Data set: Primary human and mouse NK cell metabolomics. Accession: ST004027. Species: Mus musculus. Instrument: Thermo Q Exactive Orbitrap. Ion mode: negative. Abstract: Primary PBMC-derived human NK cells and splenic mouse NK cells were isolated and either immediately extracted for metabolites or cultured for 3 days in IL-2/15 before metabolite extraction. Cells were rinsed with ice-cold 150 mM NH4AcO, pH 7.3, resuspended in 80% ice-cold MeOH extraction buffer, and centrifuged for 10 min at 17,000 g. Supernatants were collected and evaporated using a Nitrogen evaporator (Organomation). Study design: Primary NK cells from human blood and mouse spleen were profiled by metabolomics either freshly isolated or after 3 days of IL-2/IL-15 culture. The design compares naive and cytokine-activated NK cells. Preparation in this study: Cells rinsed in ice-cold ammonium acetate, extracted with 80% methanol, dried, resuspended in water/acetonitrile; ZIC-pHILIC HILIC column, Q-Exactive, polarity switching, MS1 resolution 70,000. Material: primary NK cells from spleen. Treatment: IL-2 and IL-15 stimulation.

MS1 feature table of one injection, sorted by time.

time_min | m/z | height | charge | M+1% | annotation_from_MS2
9.72 | 426.022 | 3.6e5 | 1 | 11 |
9.72 | 79.003 | 1.6e5 | - | - |
9.72 | 147.029 | 1.1e5 | - | - |
9.72 | 117.018 | 1.1e5 | - | - |
9.72 | 175.024 | 6.4e4 | - | - |
9.76 | 179.055 | 2.6e5 | 1 | 8 |
9.76 | 177.040 | 4.9e4 | - | - |
9.88 | 140.011 | 4.7e5 | - | - |
9.92 | 89.023 | 3.6e5 | - | - |
9.92 | 182.956 | 5.8e4 | - | - |
9.96 | 79.003 | 1.8e5 | - | - |
10.00 | 94.980 | 2.5e6 | - | - |
10.00 | 145.013 | 4.9e4 | - | - |
10.13 | 99.005 | 4.8e6 | - | - |
10.13 | 101.060 | 2.0e6 | - | - |
10.13 | 100.985 | 2.8e5 | - | - |
10.13 | 445.053 | 8.4e4 | - | - |
10.17 | 89.023 | 3.6e5 | - | - |
10.17 | 182.957 | 8.0e4 | - | - |
10.25 | 101.060 | 1.9e6 | - | - |
10.25 | 166.054 | 1.6e6 | - | - |
10.29 | 99.005 | 4.6e6 | - | - |
10.29 | 79.003 | 1.8e5 | - | - |
10.29 | 543.022 | 4.9e4 | - | - |
10.41 | 133.013 | 1.0e6 | 1 | 4 | C4H5O5-
10.50 | 99.005 | 4.5e6 | - | - |
10.53 | 94.980 | 2.3e6 | - | - |
10.53 | 182.955 | 6.8e4 | - | - |
10.61 | 565.047 | 7.2e4 | 1 | 25 |
10.70 | 99.005 | 4.6e6 | - | - |
10.77 | 122.993 | 1.4e6 | - | - |
10.77 | 79.003 | 2.0e5 | - | - |
10.81 | 101.060 | 2.0e6 | - | - |
10.85 | 402.995 | 5.5e4 | - | - |
10.89 | 89.023 | 3.1e5 | - | - |
10.93 | 99.005 | 4.7e6 | - | - |
10.97 | 122.993 | 1.3e6 | - | - |
10.97 | 79.003 | 1.8e5 | - | - |
11.01 | 101.060 | 2.1e6 | - | - |
11.01 | 84.008 | 6.3e5 | - | - |
11.01 | 100.985 | 2.8e5 | - | - |
11.05 | 235.953 | 1.1e5 | - | - |
11.14 | 79.003 | 1.7e5 | - | - |
11.14 | 184.967 | 5.0e4 | - | - |
11.17 | 103.039 | 1.3e5 | - | - | C4H7O3-
11.17 | 527.957 | 5.2e4 | 1 | 30 |
11.22 | 94.980 | 2.2e6 | - | - |
11.30 | 89.023 | 3.5e5 | - | - |
11.30 | 505.988 | 1.4e5 | 1 | 12 |
11.50 | 96.959 | 1.3e5 | - | - |
11.54 | 100.985 | 2.7e5 | - | - |
11.58 | 94.980 | 2.0e6 | - | - |
11.62 | 99.005 | 4.0e6 | - | - |
11.66 | 84.008 | 6.0e5 | - | - |
11.74 | 96.959 | 8.4e5 | - | - |
11.74 | 88.987 | 1.5e5 | - | - |
11.74 | 191.019 | 1.5e5 | 1 | 8 |
11.74 | 270.925 | 7.4e4 | - | - |
11.74 | 138.970 | 5.6e4 | - | - |
11.74 | 139.006 | 5.1e4 | - | - |
11.78 | 101.060 | 1.9e6 | - | - |
11.86 | 87.044 | 2.6e5 | - | - |
11.95 | 166.054 | 1.4e6 | - | - |
11.95 | 89.023 | 3.5e5 | - | - |
11.95 | 232.924 | 6.9e4 | - | - |
12.10 | 122.993 | 1.3e6 | - | - |
12.14 | 79.003 | 2.0e5 | - | - |
12.18 | 99.005 | 4.7e6 | - | - |
12.22 | 142.995 | 1.6e6 | - | - |
12.31 | 182.956 | 6.2e4 | - | - |
12.43 | 79.003 | 1.8e5 | - | - |
12.55 | 99.005 | 4.8e6 | - | - |
12.55 | 101.060 | 2.2e6 | - | - |
12.55 | 87.044 | 2.6e5 | - | - |
12.75 | 94.980 | 2.0e6 | - | - |
12.75 | 89.023 | 3.7e5 | - | - |
12.79 | 99.005 | 4.5e6 | - | - |
12.87 | 79.003 | 1.8e5 | - | - |
12.99 | 89.023 | 3.8e5 | - | - |
12.99 | 173.104 | 2.9e5 | 1 | 6 |
13.03 | 79.003 | 1.9e5 | - | - |
13.14 | 122.993 | 1.2e6 | - | - |
13.18 | 182.956 | 5.7e4 | - | - |
13.23 | 99.005 | 4.3e6 | - | - |
13.23 | 94.980 | 2.0e6 | - | - |
13.35 | 87.044 | 2.4e5 | - | - |
13.47 | 87.044 | 2.5e5 | - | - |
13.51 | 84.008 | 5.8e5 | - | - |
13.51 | 79.003 | 1.9e5 | - | - |
13.51 | 194.905 | 1.2e5 | - | - |
13.59 | 122.993 | 1.2e6 | - | - |
13.63 | 89.023 | 3.7e5 | - | - |
13.75 | 99.005 | 4.4e6 | - | - |
13.75 | 182.955 | 6.0e4 | - | - |
13.80 | 94.980 | 2.0e6 | - | - |
13.80 | 101.060 | 2.0e6 | - | - |
13.91 | 87.044 | 2.4e5 | - | - |
13.95 | 89.023 | 3.7e5 | - | - |
14.03 | 101.060 | 2.0e6 | - | - |
14.03 | 122.993 | 1.2e6 | - | - |
14.03 | 87.044 | 2.5e5 | - | - |
14.07 | 99.005 | 4.3e6 | - | - |
14.07 | 166.054 | 1.4e6 | - | - |
14.23 | 89.023 | 4.0e5 | - | - |
14.23 | 100.985 | 2.7e5 | - | - |
14.23 | 79.003 | 1.7e5 | - | - |
14.27 | 101.060 | 2.0e6 | - | - |
14.27 | 94.992 | 5.3e4 | - | - |
14.31 | 84.008 | 5.9e5 | - | - |
14.39 | 182.955 | 5.8e4 | - | - |
14.46 | 99.005 | 4.6e6 | - | - |
14.46 | 94.980 | 2.0e6 | - | - |
14.46 | 166.054 | 1.3e6 | - | - |
14.46 | 87.044 | 2.5e5 | - | - |
14.46 | 88.039 | 9.9e4 | - | - |
14.46 | 116.927 | 6.5e4 | - | - |
14.50 | 101.060 | 2.0e6 | - | - |
14.50 | 100.985 | 2.9e5 | - | - |
14.54 | 94.980 | 1.9e6 | - | - |
14.63 | 101.060 | 1.9e6 | - | - |
14.67 | 99.005 | 4.3e6 | - | - |
14.71 | 122.993 | 1.2e6 | - | - |
14.71 | 235.953 | 9.2e4 | - | - |
14.75 | 89.023 | 3.7e5 | - | - |
14.78 | 99.005 | 4.2e6 | - | - |
14.82 | 94.980 | 1.9e6 | - | - |
14.90 | 89.023 | 3.8e5 | - | - |
14.94 | 166.054 | 1.3e6 | - | - |
14.98 | 136.942 | 5.8e4 | - | - |
15.11 | 99.005 | 4.3e6 | - | - |
15.11 | 89.023 | 4.0e5 | - | - |
15.11 | 121.028 | 2.5e5 | - | - |
15.11 | 87.044 | 2.5e5 | - | - |
15.11 | 182.955 | 5.5e4 | - | - |
15.35 | 122.993 | 1.3e6 | - | - |
15.35 | 166.054 | 1.2e6 | - | - |
15.35 | 79.003 | 1.8e5 | - | - |
15.39 | 99.005 | 4.3e6 | - | - |
15.39 | 94.980 | 2.0e6 | - | - |
15.51 | 100.985 | 4.0e5 | - | - |
15.63 | 89.023 | 3.9e5 | - | - |
15.63 | 144.975 | 2.9e5 | - | - |
15.67 | 99.005 | 4.0e6 | - | - |
15.67 | 94.980 | 1.9e6 | - | - |
15.67 | 91.039 | 1.3e5 | - | - |
15.72 | 84.008 | 5.6e5 | - | - |
15.72 | 87.044 | 2.4e5 | - | - |
15.72 | 79.003 | 1.7e5 | - | - |
15.75 | 94.980 | 1.9e6 | - | - |
15.75 | 166.054 | 1.2e6 | - | - |
15.80 | 94.992 | 1.2e5 | - | - |
15.84 | 89.023 | 4.3e5 | - | - |
15.91 | 87.044 | 2.4e5 | - | - |
15.96 | 99.005 | 4.2e6 | - | - |
16.20 | 79.003 | 1.4e5 | - | - |
16.31 | 100.985 | 2.4e6 | - | - |
16.35 | 294.904 | 8.1e4 | - | - |
16.35 | 356.904 | 5.8e4 | - | - |
16.39 | 89.023 | 3.7e5 | - | - |
16.39 | 228.932 | 1.3e5 | - | - |
16.39 | 182.955 | 5.3e4 | - | - |
16.39 | 250.037 | 5.3e4 | - | - |
16.47 | 400.868 | 6.9e4 | - | - |
16.47 | 334.896 | 5.5e4 | - | - |
16.51 | 162.959 | 1.9e5 | - | - |
16.51 | 188.939 | 1.7e5 | - | - |
16.51 | 272.922 | 7.8e4 | - | - |
16.51 | 440.886 | 5.3e4 | - | - |
16.55 | 184.967 | 3.7e5 | 1 | 3 |
16.55 | 166.957 | 3.0e5 | - | - |
16.55 | 228.957 | 7.1e4 | - | - |
16.55 | 206.949 | 6.9e4 | - | - |
16.58 | 100.985 | 3.0e6 | 1 | 1 |
16.58 | 144.975 | 1.9e6 | - | - |
16.58 | 80.011 | 1.9e5 | - | - |
16.58 | 122.967 | 1.1e5 | - | - |
16.58 | 250.940 | 5.6e4 | - | - |
16.63 | 89.023 | 3.5e5 | - | - |
16.63 | 206.975 | 4.9e4 | - | - |
16.71 | 204.913 | 1.3e5 | - | - |
16.71 | 244.906 | 4.9e4 | - | - |
16.75 | 101.060 | 1.9e6 | - | - |
16.75 | 79.003 | 1.5e5 | - | - |
16.75 | 200.941 | 7.8e4 | - | - |
16.75 | 138.941 | 5.2e4 | - | - |
16.75 | 244.932 | 5.0e4 | - | - |
16.79 | 99.005 | 4.2e6 | - | - |
16.79 | 84.008 | 5.2e5 | - | - |
16.79 | 182.931 | 1.4e5 | - | - |
16.79 | 91.021 | 1.4e5 | - | - |
16.87 | 165.019 | 8.3e5 | - | - |
16.99 | 87.008 | 8.4e4 | - | - |
16.99 | 198.905 | 7.9e4 | - | - |
17.03 | 101.060 | 1.9e6 | - | - |
17.03 | 160.949 | 1.4e6 | 1 | 2 |
17.03 | 182.956 | 5.0e4 | - | - |
17.06 | 116.959 | 1.0e6 | 1 | 1 |
17.06 | 139.975 | 5.5e5 | - | - |
17.06 | 95.985 | 2.0e5 | - | - |
17.06 | 220.887 | 8.3e4 | - | - |
17.06 | 260.906 | 6.2e4 | - | - |
17.10 | 89.023 | 4.0e5 | - | - |
17.10 | 236.861 | 6.3e4 | - | - |
17.30 | 84.008 | 5.3e5 | - | - |
17.42 | 79.003 | 1.7e5 | - | - |
17.46 | 99.005 | 3.8e6 | - | - |
17.54 | 144.975 | 3.5e5 | - | - |
17.58 | 94.992 | 2.5e5 | - | - |
17.62 | 101.060 | 1.8e6 | - | - |
17.62 | 94.980 | 1.8e6 | - | - |
17.62 | 79.003 | 1.4e5 | - | - |
17.66 | 100.985 | 5.3e5 | - | - |
17.66 | 89.023 | 4.0e5 | - | - |
17.78 | 79.003 | 1.6e5 | - | - |
17.97 | 89.023 | 3.9e5 | - | - |
18.05 | 84.008 | 4.8e5 | - | - |
18.09 | 166.054 | 1.2e6 | - | - |
18.09 | 79.003 | 1.6e5 | - | - |
18.17 | 94.992 | 3.1e5 | - | - |
18.21 | 99.005 | 3.7e6 | - | - |
18.29 | 122.993 | 1.1e6 | - | - |
18.45 | 79.003 | 1.6e5 | - | - |
18.48 | 94.992 | 3.5e5 | - | - |
18.56 | 122.993 | 1.1e6 | - | - |
18.60 | 144.975 | 2.9e5 | - | - |
18.64 | 165.019 | 1.2e6 | - | - |
18.68 | 135.029 | 6.6e4 | - | - |
18.76 | 166.054 | 1.2e6 | - | - |
18.80 | 99.005 | 3.8e6 | - | - |
18.80 | 101.060 | 1.8e6 | - | - |
18.84 | 79.003 | 1.5e5 | - | - |
18.88 | 94.992 | 4.1e5 | - | - |
18.88 | 89.023 | 3.8e5 | - | - |
18.92 | 156.907 | 5.8e4 | - | - |
18.92 | 139.006 | 5.1e4 | - | - |
18.96 | 100.985 | 4.2e5 | - | - |
19.00 | 121.028 | 2.4e5 | - | - |
19.20 | 122.993 | 1.1e6 | - | - |
19.20 | 89.023 | 3.8e5 | - | - |
19.24 | 94.992 | 4.4e5 | - | - |
19.32 | 84.008 | 4.7e5 | - | - |
19.32 | 144.975 | 2.4e5 | - | - |
19.32 | 79.003 | 1.7e5 | - | - |
19.36 | 89.023 | 3.7e5 | - | - |
19.45 | 100.985 | 3.7e5 | - | - |
19.57 | 99.005 | 3.8e6 | - | - |
19.61 | 101.060 | 1.7e6 | - | - |
19.61 | 94.992 | 5.0e5 | - | - |
19.76 | 100.985 | 3.6e5 | - | - |
19.76 | 144.975 | 2.3e5 | - | - |
19.85 | 89.023 | 3.7e5 | - | - |
19.85 | 79.003 | 1.4e5 | - | - |
19.89 | 99.005 | 3.8e6 | - | - |
19.93 | 166.054 | 1.3e6 | - | - |
19.93 | 94.992 | 5.2e5 | - | - |
20.01 | 100.985 | 3.5e5 | - | - |
20.16 | 94.980 | 1.7e6 | - | - |
20.25 | 89.023 | 3.6e5 | - | - |
20.29 | 94.992 | 5.6e5 | - | - |
20.29 | 100.985 | 3.9e5 | - | - |
20.29 | 87.044 | 2.3e5 | - | - |
20.29 | 144.975 | 2.2e5 | - | - |
20.45 | 166.054 | 1.3e6 | - | - |
20.53 | 94.980 | 1.6e6 | - | - |
20.53 | 406.902 | 8.2e4 | - | - |
20.64 | 99.005 | 3.6e6 | - | - |
20.73 | 122.993 | 1.2e6 | - | - |
20.73 | 79.003 | 1.8e5 | - | - |
20.77 | 101.060 | 1.7e6 | - | - |
20.77 | 166.054 | 1.3e6 | - | - |
20.85 | 87.044 | 2.2e5 | - | - |
21.01 | 166.054 | 1.3e6 | - | - |
21.01 | 79.003 | 1.8e5 | - | - |
21.01 | 138.982 | 1.3e5 | - | - |
21.08 | 101.060 | 1.7e6 | - | - |
21.12 | 94.980 | 1.7e6 | - | - |
21.12 | 250.948 | 9.4e4 | - | - |
21.32 | 99.005 | 3.6e6 | - | - |
21.32 | 87.044 | 2.3e5 | - | - |
21.39 | 166.054 | 1.3e6 | - | - |
21.48 | 94.992 | 6.3e5 | - | - |
21.59 | 166.054 | 1.3e6 | - | - |
21.59 | 120.971 | 1.7e5 | - | - |
21.59 | 79.003 | 1.6e5 | - | - |
21.62 | 101.060 | 1.6e6 | - | - |
21.62 | 144.975 | 2.1e5 | - | - |
21.67 | 99.005 | 3.6e6 | - | - |
21.67 | 94.980 | 1.6e6 | - | - |
21.67 | 94.992 | 6.4e5 | - | - |
21.74 | 166.054 | 1.3e6 | - | - |
21.78 | 100.985 | 3.3e5 | - | - |
21.78 | 74.993 | 5.3e4 | - | - |
21.94 | 154.959 | 8.8e4 | - | - |
22.02 | 100.985 | 3.1e5 | - | - |
22.02 | 172.970 | 2.3e5 | - | - |
22.06 | 101.060 | 1.6e6 | - | - |
22.06 | 144.975 | 1.9e5 | - | - |
22.10 | 94.992 | 6.5e5 | - | - |
22.10 | 87.044 | 2.2e5 | - | - |
22.18 | 166.054 | 1.3e6 | - | - |
22.22 | 94.992 | 6.2e5 | - | - |
22.31 | 191.056 | 1.2e5 | 1 | 12 | C7H11O6-
22.39 | 94.980 | 1.5e6 | - | - |
22.39 | 138.982 | 1.3e5 | - | - |
22.47 | 79.003 | 1.4e5 | - | - |
22.55 | 91.021 | 1.2e5 | - | - |
22.58 | 99.005 | 3.3e6 | - | - |
22.58 | 101.060 | 1.5e6 | - | - |
22.62 | 100.985 | 2.8e5 | - | - |
22.66 | 94.980 | 1.4e6 | - | - |
22.66 | 103.039 | 1.5e5 | - | - | C4H7O3-
22.66 | 328.925 | 8.1e4 | - | - |
22.78 | 89.023 | 3.2e5 | - | - |
22.78 | 87.044 | 2.1e5 | - | - |
22.87 | 79.003 | 1.5e5 | - | - |
22.91 | 144.975 | 1.7e5 | - | - |
23.07 | 121.028 | 1.9e5 | - | - |
23.14 | 166.054 | 1.7e6 | - | - |
23.14 | 122.993 | 1.3e6 | - | - |
23.14 | 142.995 | 1.3e6 | - | - |
23.14 | 165.019 | 8.2e5 | - | - |
23.18 | 79.003 | 1.9e5 | - | - |
23.22 | 325.184 | 3.4e5 | 1 | 24 |
23.26 | 311.169 | 4.3e5 | 1 | 19 |
23.26 | 94.992 | 1.9e5 | - | - |
23.26 | 297.153 | 1.8e5 | 1 | 19 |
23.26 | 189.131 | 8.5e4 | - | - |
23.30 | 101.060 | 2.3e6 | - | - |
23.30 | 160.076 | 1.1e5 | - | - |
23.30 | 227.989 | 1.0e5 | - | - |
23.30 | 235.953 | 6.2e4 | - | - |
23.34 | 329.288 | 2.5e5 | 1 | 21 |
23.34 | 133.065 | 8.7e4 | - | - |
23.34 | 154.946 | 6.7e4 | - | - |
23.37 | 89.023 | 4.3e5 | - | - |
23.37 | 172.957 | 3.7e5 | - | - |
23.37 | 182.954 | 6.3e4 | - | - |
23.41 | 141.003 | 4.9e4 | - | - |
23.45 | 94.980 | 3.1e6 | 1 | 1 |
23.45 | 87.044 | 3.0e5 | - | - |
23.48 | 574.022 | 5.7e4 | - | - |
23.52 | 166.054 | 2.4e6 | - | - |
23.52 | 184.967 | 5.6e4 | - | - |
23.56 | 114.935 | 5.3e4 | - | - |
23.60 | 141.923 | 2.8e5 | - | - |
23.64 | 84.008 | 6.3e5 | - | - |
23.68 | 135.944 | 6.0e5 | - | - |
23.68 | 194.905 | 1.4e5 | - | - |
23.76 | 94.980 | 3.9e6 | - | - |
23.76 | 114.935 | 6.7e4 | - | - |
23.80 | 166.054 | 2.7e6 | - | - |
23.87 | 99.005 | 5.9e6 | - | - |
23.87 | 142.995 | 1.9e6 | - | - |
23.95 | 99.005 | 6.2e6 | - | - |
23.95 | 182.955 | 1.0e5 | - | - |
23.99 | 87.044 | 4.3e5 | - | - |
23.99 | 143.034 | 1.3e5 | - | - |
23.99 | 114.935 | 6.0e4 | - | - |
24.03 | 141.923 | 3.7e5 | - | - |
24.03 | 99.002 | 5.0e4 | - | - |
24.10 | 111.019 | 2.3e5 | - | - |
24.18 | 96.976 | 1.3e5 | - | - |
24.22 | 101.060 | 3.5e6 | - | - |
24.26 | 94.980 | 4.1e6 | - | - |
24.26 | 166.054 | 3.2e6 | - | - |
24.26 | 143.034 | 1.4e5 | - | - |
24.34 | 137.940 | 4.7e5 | - | - |
24.34 | 139.937 | 7.2e4 | - | - |
24.38 | 142.995 | 1.8e6 | - | - |
24.42 | 141.923 | 4.3e5 | - | - |
24.46 | 99.005 | 5.8e6 | - | - |
24.46 | 135.944 | 1.3e6 | - | - |
24.46 | 87.044 | 4.7e5 | - | - |
24.46 | 143.935 | 7.2e4 | - | - |
24.50 | 166.054 | 3.5e6 | - | - |
24.50 | 281.249 | 1.8e5 | - | - |
24.50 | 114.935 | 8.2e4 | - | - |
24.50 | 76.969 | 8.0e4 | - | - |
24.53 | 283.264 | 1.5e6 | 1 | 18 |
24.57 | 99.005 | 6.3e6 | - | - |
24.57 | 101.060 | 3.8e6 | - | - |
24.57 | 255.233 | 3.0e6 | 1 | 17 |
24.57 | 142.995 | 2.0e6 | - | - |
24.57 | 139.006 | 2.2e5 | - | - |
24.57 | 73.028 | 1.4e5 | - | - |
24.57 | 182.955 | 1.3e5 | - | - |
24.57 | 249.977 | 6.4e4 | - | - |
24.57 | 641.573 | 6.3e4 | - | - |
24.57 | 184.967 | 6.2e4 | - | - |
24.65 | 87.044 | 4.6e5 | - | - |
24.69 | 248.973 | 3.2e6 | - | - |
24.69 | 141.923 | 4.5e5 | - | - |
24.69 | 209.002 | 1.1e5 | 2 | 34 |
24.69 | 253.217 | 6.2e4 | - | - |
24.80 | 87.008 | 2.4e5 | - | - |
24.84 | 94.980 | 4.0e6 | - | - |
24.92 | 111.019 | 2.9e5 | - | - |
25.00 | 99.005 | 6.0e6 | - | - |
25.00 | 101.060 | 3.7e6 | - | - |
25.00 | 142.995 | 1.9e6 | - | - |
